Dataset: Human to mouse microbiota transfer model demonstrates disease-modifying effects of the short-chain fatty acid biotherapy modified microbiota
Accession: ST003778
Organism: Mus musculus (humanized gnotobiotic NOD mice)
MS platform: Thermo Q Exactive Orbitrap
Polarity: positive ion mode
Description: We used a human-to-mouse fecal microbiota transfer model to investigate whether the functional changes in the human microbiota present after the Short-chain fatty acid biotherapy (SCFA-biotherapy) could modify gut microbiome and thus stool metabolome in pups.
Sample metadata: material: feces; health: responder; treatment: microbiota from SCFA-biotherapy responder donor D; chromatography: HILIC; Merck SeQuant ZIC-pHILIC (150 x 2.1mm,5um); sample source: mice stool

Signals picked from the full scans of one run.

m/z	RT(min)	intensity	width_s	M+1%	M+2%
293.1347	14.97	1.9e6	32	-	-
147.0889	14.97	1.8e6	5	-	-
374.1924	14.97	1.4e6	26	-	-
432.2460	14.97	1.3e6	27	-	-
85.0282	14.97	1.2e6	10	-	-
310.1137	14.98	5.3e6	20	12	-
434.2153	14.98	1.5e6	17	-	-
452.2012	14.98	1.2e6	20	-	-
432.2095	15.00	1.4e6	22	-	-
240.1347	15.01	2.3e6	25	-	-
349.1730	15.01	1.7e6	12	-	-
369.2137	15.01	1.5e6	9	-	-
401.1925	15.01	1.4e6	19	-	-
292.0604	15.01	1.1e6	5	-	-
206.0453	15.03	4.1e6	15	10	-
283.1289	15.03	2.3e6	14	-	-
360.1874	15.03	2.2e6	17	-	-
169.0588	15.03	2.1e6	15	-	-
432.1719	15.03	2.0e6	18	-	-
358.1692	15.03	1.5e6	20	-	-
287.0877	15.03	1.2e6	13	-	-
288.1560	15.03	1.1e6	17	-	-
136.0640	15.05	3.7e6	16	-	-
228.0512	15.05	1.8e6	17	-	-
173.0926	15.05	1.7e6	16	-	-
466.2302	15.05	1.4e6	15	-	-
147.0892	15.06	2.5e6	5	-	-
236.1246	15.06	2.1e6	18	-	-
97.0285	15.06	1.6e6	16	-	-
346.1341	15.06	1.3e6	15	-	-
101.0711	15.06	1.2e6	11	-	-
264.0485	15.06	1.1e6	13	-	-
415.2198	15.06	1.1e6	11	-	-
343.1244	15.08	6.2e6	14	-	-
145.0497	15.08	4.6e6	20	9	18
127.0391	15.08	4.0e6	16	-	-
289.0920	15.08	2.4e6	13	-	-
319.1635	15.08	2.0e6	14	-	-
341.1708	15.08	1.6e6	17	-	-
375.1879	15.08	1.3e6	18	-	-
